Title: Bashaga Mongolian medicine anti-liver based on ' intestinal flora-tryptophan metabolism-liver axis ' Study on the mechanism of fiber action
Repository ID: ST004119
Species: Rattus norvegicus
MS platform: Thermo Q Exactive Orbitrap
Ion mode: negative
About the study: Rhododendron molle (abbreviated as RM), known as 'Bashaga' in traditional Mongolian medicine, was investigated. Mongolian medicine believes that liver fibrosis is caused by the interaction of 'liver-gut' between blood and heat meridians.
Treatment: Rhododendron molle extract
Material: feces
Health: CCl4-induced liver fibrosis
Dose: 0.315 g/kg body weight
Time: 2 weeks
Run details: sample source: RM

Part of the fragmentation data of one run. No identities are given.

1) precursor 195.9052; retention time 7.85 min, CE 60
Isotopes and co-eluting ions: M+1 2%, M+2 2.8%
ProductMz = 61.9868 103.0213 103.9187 109.9987 114.1457 160.8410
Relative = 19 3 70 3 3 100

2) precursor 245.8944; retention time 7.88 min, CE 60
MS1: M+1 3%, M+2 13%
ProductMz = 61.9869 91.9196 99.9233 107.0905 168.0770 217.0174
Relative = 100 2 1 1 1 1

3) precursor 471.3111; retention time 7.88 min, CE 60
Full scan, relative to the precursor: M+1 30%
ProductMz = 60.9916 69.0289 210.2315 340.0589
Relative = 100 63 66 78

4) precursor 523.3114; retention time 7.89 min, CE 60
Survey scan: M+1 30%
ProductMz = 61.9867 96.9585 345.8323 455.1464
Relative = 100 56 52 51

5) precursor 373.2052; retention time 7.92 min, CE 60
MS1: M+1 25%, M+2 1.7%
ProductMz = 62.8608 67.5765 79.9559 92.3422 101.2071 111.3192 128.2225 182.1311 222.6986 321.5214 369.8141
Relative = 1 1 100 6 1 1 1 1 1 1 1

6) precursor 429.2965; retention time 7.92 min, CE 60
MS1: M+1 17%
ProductMz = 50.0231 53.2900 59.5471 59.5547 65.1590 74.3994 80.6795 87.0547 92.3398 92.3455 99.0547 125.7411 165.7315 203.6902
Relative = 17 18 20 19 17 17 21 100 46 44 48 19 22 22

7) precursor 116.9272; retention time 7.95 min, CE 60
ProductMz = 99.9243 100.9245 116.9271
Relative = 100 10 14

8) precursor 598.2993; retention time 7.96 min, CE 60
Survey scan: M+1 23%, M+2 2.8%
ProductMz = 58.7668 78.9576 92.3427 99.9976 101.3665 219.5751 421.5298 523.7758
Relative = 7 100 48 7 7 11 10 8

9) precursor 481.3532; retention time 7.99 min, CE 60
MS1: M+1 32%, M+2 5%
ProductMz = 57.0806 61.9867 122.8543 122.9605 273.2351
Relative = 55 100 65 64 75

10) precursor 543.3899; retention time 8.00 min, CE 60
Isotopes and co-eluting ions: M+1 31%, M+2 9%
ProductMz = 59.6958 61.9867 62.1811 63.7184 92.3423 120.2630 138.0588 151.7438 217.6192 238.4016 341.7097 359.5762
Relative = 20 39 15 16 100 15 18 19 18 20 19 22

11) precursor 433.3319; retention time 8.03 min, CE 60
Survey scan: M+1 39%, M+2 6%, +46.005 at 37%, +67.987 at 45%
ProductMz = 50.7418 53.4260 54.1238 68.9038 84.7842 92.3400 92.3451 109.5409 130.2489 133.5007 148.3264 274.0567
Relative = 37 38 37 46 45 100 66 43 61 43 44 50

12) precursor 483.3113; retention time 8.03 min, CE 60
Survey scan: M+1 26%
ProductMz = 84.3393 92.3434 98.4557 104.2378 160.5257 162.6601 180.3055 227.4832 308.4805
Relative = 20 100 21 24 22 23 21 20 22

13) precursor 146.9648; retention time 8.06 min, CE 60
ProductMz = 58.9574 61.9869 87.9238
Relative = 3 100 7

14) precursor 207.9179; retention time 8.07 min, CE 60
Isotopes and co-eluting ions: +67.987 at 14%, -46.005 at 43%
ProductMz = 55.9700 57.5583 61.9869 92.3433 113.4629 162.2528 187.7772
Relative = 12 11 100 16 14 14 14

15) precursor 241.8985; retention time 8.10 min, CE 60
ProductMz = 61.9869 92.3416 103.9188 104.9193 173.4864
Relative = 25 3 100 2 1

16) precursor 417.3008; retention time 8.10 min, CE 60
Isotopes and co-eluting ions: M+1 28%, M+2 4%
ProductMz = 54.3923 77.3031 77.6870 91.8302 92.3444 92.5297 126.6112 181.9406 284.2735
Relative = 41 47 46 50 100 43 44 44 48

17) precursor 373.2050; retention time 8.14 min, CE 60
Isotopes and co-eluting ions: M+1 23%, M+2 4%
ProductMz = 79.9559 84.5793 92.3390 92.3445 279.7742 304.4017 347.8512
Relative = 100 1 2 2 1 1 1

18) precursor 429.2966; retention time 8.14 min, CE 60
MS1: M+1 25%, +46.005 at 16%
ProductMz = 59.9575 61.9870 74.0231 87.0548 99.0550 141.1032 165.8350
Relative = 19 21 45 100 51 26 26

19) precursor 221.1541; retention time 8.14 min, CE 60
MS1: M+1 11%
ProductMz = 57.7243 61.9867 62.4511 66.8363 73.5480 75.1754 87.4240 95.8702 146.2614 205.1214
Relative = 48 100 48 43 49 45 56 48 54 72

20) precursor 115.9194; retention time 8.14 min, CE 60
ProductMz = 97.9299 99.9243 100.9245 115.9193
Relative = 2 100 3 10

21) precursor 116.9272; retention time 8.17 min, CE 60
ProductMz = 99.9244 100.9245 116.9272
Relative = 100 11 14

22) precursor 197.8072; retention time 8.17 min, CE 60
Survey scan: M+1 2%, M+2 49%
ProductMz = 61.9868 138.9481 160.8409 162.8377
Relative = 70 9 38 100

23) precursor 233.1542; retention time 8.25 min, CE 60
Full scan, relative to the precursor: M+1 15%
ProductMz = 61.9869 72.8868 141.1089 148.1092 217.1235 233.1540
Relative = 25 18 22 19 27 100

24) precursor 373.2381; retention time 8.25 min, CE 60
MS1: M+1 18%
ProductMz = 54.0780 56.9906 79.9558 121.0645 149.0593 314.2694
Relative = 3 3 100 6 15 3

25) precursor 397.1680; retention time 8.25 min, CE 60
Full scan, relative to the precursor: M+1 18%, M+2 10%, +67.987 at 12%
ProductMz = 83.0498 99.9243 115.9190 116.9272
Relative = 14 100 16 52

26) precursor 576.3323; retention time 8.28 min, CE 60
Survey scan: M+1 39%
ProductMz = 79.9556 99.9246 121.0249 140.0493 142.0651 142.0750 168.0444 240.2793 498.5259
Relative = 4 4 4 100 33 5 20 4 4

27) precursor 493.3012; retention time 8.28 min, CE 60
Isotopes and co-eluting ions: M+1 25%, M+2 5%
ProductMz = 52.9822 56.0044 80.0436 250.2174
Relative = 79 75 96 100

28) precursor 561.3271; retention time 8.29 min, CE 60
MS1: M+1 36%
ProductMz = 61.9866 88.1246 136.0184 436.8368 521.0166
Relative = 93 85 93 100 97

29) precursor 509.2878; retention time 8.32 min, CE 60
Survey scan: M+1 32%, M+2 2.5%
ProductMz = 61.9867 69.9424 78.9576 88.8790 96.9588 137.9813 280.1521 405.1555 410.0710
Relative = 13 7 100 9 9 8 9 8 8

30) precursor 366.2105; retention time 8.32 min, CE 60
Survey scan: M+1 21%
ProductMz = 61.9868 65.8889 66.0893 108.8765 118.9590 228.9435
Relative = 86 69 99 72 72 100

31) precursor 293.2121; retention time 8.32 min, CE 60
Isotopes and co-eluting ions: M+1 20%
ProductMz = 53.1181 59.5866 60.4774 68.5156 134.3030
Relative = 73 82 78 94 100

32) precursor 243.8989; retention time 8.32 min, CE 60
ProductMz = 61.9869 89.9243 119.9225
Relative = 100 2 2

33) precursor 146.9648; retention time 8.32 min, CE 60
ProductMz = 58.9574 61.9869 87.9237
Relative = 1 100 2

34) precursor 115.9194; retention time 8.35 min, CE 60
ProductMz = 97.9300 99.9243 100.9245 115.9193
Relative = 2 100 3 8

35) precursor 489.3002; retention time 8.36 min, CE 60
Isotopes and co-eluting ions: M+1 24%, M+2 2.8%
ProductMz = 54.0385 84.1068 92.3437 111.2447 134.9427 135.2541
Relative = 49 56 100 58 58 59

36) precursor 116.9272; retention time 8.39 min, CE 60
ProductMz = 99.9243 100.9244 116.9271
Relative = 100 12 14

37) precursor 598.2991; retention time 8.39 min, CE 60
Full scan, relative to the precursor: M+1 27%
ProductMz = 61.9865 78.9575 158.8215 197.8791 341.7972 423.4401
Relative = 5 100 5 5 5 7

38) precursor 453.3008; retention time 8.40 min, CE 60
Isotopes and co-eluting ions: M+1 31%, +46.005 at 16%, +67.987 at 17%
ProductMz = 55.0285 61.0305 149.8396 225.8679 390.9770 425.3887 431.3114
Relative = 64 75 94 92 87 99 100

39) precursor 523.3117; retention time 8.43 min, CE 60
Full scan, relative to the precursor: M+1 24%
ProductMz = 59.0253 69.9907 79.9557 96.9585 102.9917 111.0624 245.1703 286.9797 369.2683 434.4011 450.4264
Relative = 37 35 61 100 41 49 43 44 43 47 49

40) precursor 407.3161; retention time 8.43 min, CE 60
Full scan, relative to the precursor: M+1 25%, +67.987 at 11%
ProductMz = 81.0334 103.0516 214.1562 331.8995
Relative = 83 82 80 100

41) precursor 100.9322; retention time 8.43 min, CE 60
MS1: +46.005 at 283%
ProductMz = 61.9867 84.0176 99.0780 100.9321
Relative = 11 12 12 100

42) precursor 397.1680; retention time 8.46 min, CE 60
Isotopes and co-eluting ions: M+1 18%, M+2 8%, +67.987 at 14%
ProductMz = 74.0233 99.9243 116.9272 158.8903 358.8084
Relative = 18 100 95 13 14

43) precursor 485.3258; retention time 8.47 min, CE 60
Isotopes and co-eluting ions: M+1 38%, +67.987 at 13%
ProductMz = 54.6736 72.3235 105.5159 107.0675 204.7749 334.8786
Relative = 72 73 85 85 80 100

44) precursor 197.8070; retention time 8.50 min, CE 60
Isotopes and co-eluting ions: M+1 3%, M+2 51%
ProductMz = 61.9868 77.9114 83.0252 112.0912 129.0882 160.8413 162.8379
Relative = 45 5 6 6 6 44 100

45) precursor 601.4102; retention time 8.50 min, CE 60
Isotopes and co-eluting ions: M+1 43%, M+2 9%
ProductMz = 61.9866 233.7574 308.9207 381.4593 392.7093 421.8975 481.7750
Relative = 80 88 98 100 96 83 91

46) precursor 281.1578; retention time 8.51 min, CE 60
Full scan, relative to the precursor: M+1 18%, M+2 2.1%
ProductMz = 57.0441 71.0574 92.3437 98.3481 109.6006 119.3170 119.9612 143.3826 176.3522 176.3817
Relative = 55 76 100 60 58 68 65 60 70 64

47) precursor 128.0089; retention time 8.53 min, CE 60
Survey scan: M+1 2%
ProductMz = 61.7221 74.0068 92.1646 92.3424 105.7919
Relative = 45 42 44 100 46

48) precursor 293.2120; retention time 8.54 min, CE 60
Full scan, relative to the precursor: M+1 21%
ProductMz = 56.0609 63.8840 98.8746 156.0618
Relative = 70 90 100 90

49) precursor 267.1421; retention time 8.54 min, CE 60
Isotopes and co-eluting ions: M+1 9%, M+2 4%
ProductMz = 98.1247 164.0297 206.0768 207.0843 214.2420 221.0992
Relative = 25 26 37 100 24 33

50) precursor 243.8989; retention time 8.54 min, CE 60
ProductMz = 61.9869 119.9223
Relative = 100 2

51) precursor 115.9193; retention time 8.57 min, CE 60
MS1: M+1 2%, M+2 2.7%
ProductMz = 97.9298 99.9243 100.9245 115.9193
Relative = 1 100 4 9

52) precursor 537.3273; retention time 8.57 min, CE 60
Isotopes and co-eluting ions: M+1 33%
ProductMz = 61.9868 78.9575 79.9558 93.0649 96.9584 136.8658 282.8055 356.0476 467.3377
Relative = 44 33 45 22 100 22 31 25 28

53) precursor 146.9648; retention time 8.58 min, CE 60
ProductMz = 58.9574 61.9869 87.9237
Relative = 2 100 3

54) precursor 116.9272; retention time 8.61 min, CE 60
ProductMz = 99.9243 100.9244 116.9270
Relative = 100 12 13

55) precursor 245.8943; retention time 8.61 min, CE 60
ProductMz = 61.9869 63.9913 91.9196 106.9166 121.9179
Relative = 100 1 2 1 1

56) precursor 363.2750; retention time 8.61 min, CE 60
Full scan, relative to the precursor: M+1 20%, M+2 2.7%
ProductMz = 50.0774 109.1323 187.8721 340.0699
Relative = 79 70 92 100

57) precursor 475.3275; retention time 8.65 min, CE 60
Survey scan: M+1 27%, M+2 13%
ProductMz = 57.9635 187.8639 197.1756 287.7699 421.7719
Relative = 69 85 97 95 100

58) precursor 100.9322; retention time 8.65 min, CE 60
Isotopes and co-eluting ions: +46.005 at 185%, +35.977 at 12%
ProductMz = 99.9244 100.9245 100.9322 100.9596
Relative = 100 9 5 3

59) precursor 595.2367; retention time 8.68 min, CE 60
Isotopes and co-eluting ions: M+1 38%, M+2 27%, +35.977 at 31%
ProductMz = 61.9868 73.0828 75.8745 122.8927 528.2748
Relative = 9 8 8 100 9

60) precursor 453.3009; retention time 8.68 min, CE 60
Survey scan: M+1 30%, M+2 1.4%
ProductMz = 53.7440 53.7465 57.5379 67.1049 92.3424 93.3866 124.1703 197.9998 201.3621 213.9069 237.8823
Relative = 13 15 15 15 100 16 16 19 16 18 19

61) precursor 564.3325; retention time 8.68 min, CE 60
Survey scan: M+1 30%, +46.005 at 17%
ProductMz = 116.0490 126.9520 144.0443 164.9315 178.0045 250.7771 358.7636 450.3491 520.9915
Relative = 100 13 54 12 11 12 15 14 14

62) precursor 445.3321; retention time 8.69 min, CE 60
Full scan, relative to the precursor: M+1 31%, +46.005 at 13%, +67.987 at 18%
ProductMz = 113.5956 238.4630 248.1311
Relative = 100 97 91

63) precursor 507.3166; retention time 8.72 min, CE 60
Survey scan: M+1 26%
ProductMz = 52.4086 63.7037 69.6267 71.5455 75.2911 80.7626 82.1313 92.3414 96.9587 100.5250 126.7962 270.7423 271.2260
Relative = 18 21 19 18 19 21 20 100 30 20 21 23 24

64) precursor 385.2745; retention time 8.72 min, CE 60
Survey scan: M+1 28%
ProductMz = 53.9730 61.8876 61.9866 135.0439 175.7952 200.8943 241.8039 360.2246
Relative = 45 48 42 100 49 64 52 59

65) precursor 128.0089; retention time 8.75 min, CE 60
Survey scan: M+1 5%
ProductMz = 63.2378 67.1540 92.3420 96.1323 103.7729 116.4311
Relative = 53 49 100 51 52 53

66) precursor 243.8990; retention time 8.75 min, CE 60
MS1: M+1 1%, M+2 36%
ProductMz = 61.9869 89.9241 119.9224
Relative = 100 2 2

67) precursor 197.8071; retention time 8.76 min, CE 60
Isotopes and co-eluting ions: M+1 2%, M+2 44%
ProductMz = 61.9869 99.9244 160.8409 162.8380
Relative = 58 9 37 100

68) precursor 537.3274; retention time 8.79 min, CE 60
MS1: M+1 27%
ProductMz = 60.0702 61.9869 79.9555 95.8895 96.9588 105.1317 170.8212 290.1495 307.1357
Relative = 56 82 68 65 100 62 68 64 65

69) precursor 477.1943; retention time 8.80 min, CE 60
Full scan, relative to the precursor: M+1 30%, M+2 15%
ProductMz = 96.9584 99.9243 115.9193 116.9271 135.1237 291.0475 291.1723
Relative = 18 100 12 66 10 9 10

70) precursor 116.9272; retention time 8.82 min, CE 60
ProductMz = 99.9243 100.9244 116.9272
Relative = 100 14 13

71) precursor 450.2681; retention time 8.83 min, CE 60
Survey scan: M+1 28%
ProductMz = 56.9164 63.9610 99.9848 175.0094 176.0501 245.8195 306.6912 319.8718
Relative = 11 100 75 15 13 14 12 13

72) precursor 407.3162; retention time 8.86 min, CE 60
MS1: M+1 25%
ProductMz = 81.0329 122.0364 250.8186 258.0430 407.3148
Relative = 71 75 62 68 100

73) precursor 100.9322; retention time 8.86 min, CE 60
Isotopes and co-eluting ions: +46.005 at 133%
ProductMz = 99.9243 100.9245 100.9320 100.9593
Relative = 100 9 5 4

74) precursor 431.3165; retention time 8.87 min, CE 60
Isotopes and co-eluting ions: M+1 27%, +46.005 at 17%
ProductMz = 53.6225 54.5999 56.2745 90.4068 149.3602 246.4682 306.9313 312.7639
Relative = 56 66 57 76 100 82 79 79

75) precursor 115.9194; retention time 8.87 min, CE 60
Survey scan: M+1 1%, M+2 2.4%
ProductMz = 97.9301 99.9243 100.9244 115.9193
Relative = 1 100 4 11

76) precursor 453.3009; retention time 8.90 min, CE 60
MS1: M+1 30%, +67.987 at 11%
ProductMz = 68.2164 80.1854 82.0414 92.3441 129.1480 133.2672 310.2574
Relative = 22 23 26 100 23 24 26

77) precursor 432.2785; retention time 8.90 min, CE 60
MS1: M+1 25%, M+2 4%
ProductMz = 51.0021 57.8945 88.9588 89.0050 246.7552 296.8347 351.8307
Relative = 77 71 78 81 100 88 94

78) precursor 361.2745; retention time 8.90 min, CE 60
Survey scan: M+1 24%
ProductMz = 51.0714 55.9696 66.0801 81.0328
Relative = 53 69 61 100

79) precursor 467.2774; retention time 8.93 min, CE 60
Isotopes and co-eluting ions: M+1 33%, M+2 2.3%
ProductMz = 61.0469 61.9871 78.9575 96.9588 98.9542 157.9183 193.0379
Relative = 3 3 100 25 11 3 3

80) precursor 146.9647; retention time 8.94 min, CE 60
ProductMz = 58.9574 61.9869 87.9238
Relative = 2 100 4

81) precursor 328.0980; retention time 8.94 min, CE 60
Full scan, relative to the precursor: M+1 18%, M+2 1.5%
ProductMz = 61.9869 99.9243 105.0405 137.0197
Relative = 5 100 4 5

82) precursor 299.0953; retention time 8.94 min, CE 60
ProductMz = 99.9243 100.9241 100.9311 115.9194 116.9270 117.9272 193.1248
Relative = 100 4 3 14 99 5 3

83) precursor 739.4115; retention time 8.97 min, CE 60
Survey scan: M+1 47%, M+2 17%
ProductMz = 52.6553 64.1736 74.1471 92.3395 92.3454 99.4968 110.8764 115.4793 375.9692 614.6094
Relative = 37 37 40 96 100 42 38 48 53 48

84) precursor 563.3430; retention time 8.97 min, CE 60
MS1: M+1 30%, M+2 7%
ProductMz = 51.9170 54.8765 60.7135 67.2826 81.9884 92.3438 93.8514 110.5882 120.4898 178.1206 185.5366 201.7449 264.3465
Relative = 40 43 42 41 40 100 48 50 43 53 54 51 46

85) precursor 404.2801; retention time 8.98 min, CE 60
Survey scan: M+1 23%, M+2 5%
ProductMz = 61.9867 72.0074 153.9716 178.0339
Relative = 100 85 65 64

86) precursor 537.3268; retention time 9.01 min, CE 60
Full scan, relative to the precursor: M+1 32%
ProductMz = 61.9869 78.9584 79.9557 80.9637 95.9507 96.9584 154.0982 389.4496 443.2915 520.9297
Relative = 18 18 100 18 88 89 17 20 22 34

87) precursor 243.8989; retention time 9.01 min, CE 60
ProductMz = 51.0031 61.9869 89.9237 99.9244 119.9223 130.1026 143.0267
Relative = 1 100 1 1 1 1 1

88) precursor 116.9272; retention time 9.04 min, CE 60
ProductMz = 99.9243 100.9244 116.9270
Relative = 100 11 12

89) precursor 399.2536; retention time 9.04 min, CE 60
ProductMz = 99.9243 99.9466 100.9324 115.9193 116.9271 244.2953
Relative = 100 4 4 23 99 4

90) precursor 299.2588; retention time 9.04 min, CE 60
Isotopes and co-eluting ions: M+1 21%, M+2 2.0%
ProductMz = 112.1276 114.8884 144.1538 255.2081 299.2581
Relative = 65 82 58 62 100

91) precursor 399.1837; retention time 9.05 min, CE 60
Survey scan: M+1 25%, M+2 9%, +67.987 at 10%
ProductMz = 99.9244 100.9239 100.9322 115.9192 116.9270 117.9279 121.9694
Relative = 100 3 7 22 94 4 4
